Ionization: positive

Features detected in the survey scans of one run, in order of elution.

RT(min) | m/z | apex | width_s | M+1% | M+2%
0.11 | 186.953 | 2.8e1 | 4 | - | -
0.12 | 145.924 | 2.0e1 | 5 | - | -
0.14 | 142.967 | 1.3e1 | 3 | - | -
0.15 | 130.962 | 3.2e1 | 3 | - | -
0.22 | 145.929 | 2.7e1 | 7 | - | -
0.25 | 113.962 | 4.6e1 | 26 | - | -
0.30 | 130.964 | 4.7e1 | 28 | - | -
0.31 | 143.956 | 2.1e1 | 9 | - | -
0.36 | 117.935 | 2.1e1 | 5 | - | -
0.39 | 118.943 | 1.3e1 | 6 | - | -
0.41 | 142.960 | 1.7e1 | 5 | - | -
0.43 | 145.926 | 2.5e1 | 11 | - | -
0.45 | 145.931 | 3.1e1 | 6 | - | -
0.46 | 128.950 | 4.7e1 | 37 | - | -
0.47 | 114.965 | 1.7e1 | 4 | - | -
0.48 | 139.965 | 1.5e1 | 4 | - | -
0.50 | 117.933 | 2.0e1 | 6 | - | -
0.52 | 186.955 | 2.6e1 | 17 | - | -
0.62 | 117.935 | 2.2e1 | 4 | - | -
0.63 | 186.950 | 1.9e1 | 3 | - | -
0.68 | 146.161 | 3.6e1 | 7 | - | -
0.70 | 496.895 | 7.0e1 | 4 | - | -
0.70 | 753.840 | 6.2e1 | 3 | - | -
0.70 | 453.885 | 3.9e1 | 4 | - | -
0.70 | 105.002 | 2.5e1 | 3 | - | -
0.70 | 153.032 | 2.5e1 | 5 | - | -
0.70 | 423.952 | 2.3e1 | 3 | - | -
0.71 | 869.815 | 7.5e1 | 3 | - | -
0.71 | 870.806 | 7.2e1 | 3 | 86 | -
0.71 | 497.899 | 6.7e1 | 4 | - | -
0.71 | 701.786 | 6.3e1 | 3 | - | -
0.71 | 868.820 | 5.8e1 | 3 | - | -
0.71 | 298.939 | 5.8e1 | 4 | - | -
0.71 | 499.892 | 5.6e1 | 3 | - | -
0.71 | 682.820 | 5.3e1 | 3 | - | -
0.71 | 443.869 | 4.8e1 | 3 | - | -
0.71 | 899.783 | 4.5e1 | 3 | - | -
0.71 | 728.836 | 3.6e1 | 3 | - | -
0.71 | 724.840 | 3.5e1 | 4 | - | -
0.71 | 244.871 | 3.5e1 | 4 | - | -
0.71 | 265.927 | 3.4e1 | 3 | - | -
0.71 | 567.835 | 2.7e1 | 2 | - | -
0.71 | 942.780 | 2.3e1 | 3 | - | -
0.71 | 982.812 | 2.3e1 | 3 | - | -
0.71 | 113.010 | 2.0e1 | 4 | - | -
0.72 | 611.875 | 7.6e1 | 4 | - | -
0.72 | 555.849 | 6.9e1 | 3 | - | -
0.72 | 756.834 | 6.7e1 | 4 | - | -
0.72 | 441.868 | 6.4e1 | 4 | - | -
0.72 | 529.873 | 5.6e1 | 3 | - | -
0.72 | 583.880 | 5.3e1 | 3 | - | -
0.72 | 558.841 | 5.2e1 | 3 | - | -
0.72 | 867.820 | 5.0e1 | 3 | - | -
0.72 | 726.844 | 4.8e1 | 5 | - | -
0.72 | 271.943 | 4.6e1 | 3 | - | -
0.72 | 100.023 | 4.4e1 | 4 | - | -
0.72 | 481.842 | 4.1e1 | 4 | - | -
0.72 | 327.890 | 3.7e1 | 5 | - | -
0.72 | 901.776 | 2.9e1 | 3 | - | -
0.72 | 699.857 | 2.8e1 | 4 | - | -
0.72 | 811.828 | 1.9e1 | 4 | - | -
0.72 | 156.015 | 1.9e1 | 4 | - | -
0.72 | 1041.779 | 1.8e1 | 4 | - | -
0.73 | 386.916 | 7.4e1 | 2 | - | -
0.73 | 582.884 | 6.0e1 | 4 | - | -
0.73 | 256.936 | 5.2e1 | 4 | - | -
0.73 | 727.845 | 4.3e1 | 4 | - | -
0.73 | 500.892 | 4.1e1 | 4 | - | -
0.73 | 115.990 | 3.8e1 | 3 | - | -
0.73 | 784.808 | 3.7e1 | 3 | - | -
0.73 | 123.040 | 2.9e1 | 4 | - | -
0.73 | 110.260 | 2.6e1 | 3 | - | -
0.73 | 117.943 | 2.4e1 | 4 | - | -
0.73 | 233.920 | 2.1e1 | 5 | - | -
0.73 | 826.784 | 1.4e1 | 3 | - | -
0.73 | 954.822 | 1.4e1 | 3 | - | -
0.74 | 112.967 | 7.9e1 | 3 | - | -
0.74 | 110.314 | 5.8e1 | 3 | - | -
0.79 | 600.690 | 7.9e1 | 2 | - | -
0.85 | 305.127 | 7.3e1 | 5 | - | -
0.85 | 446.757 | 4.8e1 | 4 | - | -
0.85 | 332.807 | 4.7e1 | 3 | - | -
0.85 | 131.050 | 5.2e1 | 4 | - | -
0.85 | 120.063 | 4.2e1 | 3 | - | -
0.86 | 149.061 | 5.5e1 | 4 | - | -
0.87 | 177.058 | 5.5e1 | 4 | - | -
0.87 | 221.023 | 3.2e1 | 3 | - | -
0.92 | 134.042 | 5.8e1 | 12 | - | -
0.92 | 900.190 | 2.6e1 | 2 | - | -
0.93 | 133.057 | 6.7e1 | 5 | - | -
0.93 | 136.061 | 5.9e1 | 3 | - | -
0.93 | 115.039 | 4.1e1 | 3 | - | -
0.93 | 504.197 | 3.8e1 | 2 | - | -
0.93 | 926.781 | 3.1e1 | 3 | - | -
0.94 | 264.019 | 7.5e1 | 7 | - | -
0.94 | 673.160 | 7.5e1 | 3 | - | -
0.94 | 613.145 | 6.3e1 | 4 | - | -
0.94 | 381.639 | 5.5e1 | 3 | - | -
0.94 | 322.078 | 5.2e1 | 3 | - | -
0.94 | 381.539 | 3.7e1 | 3 | - | -
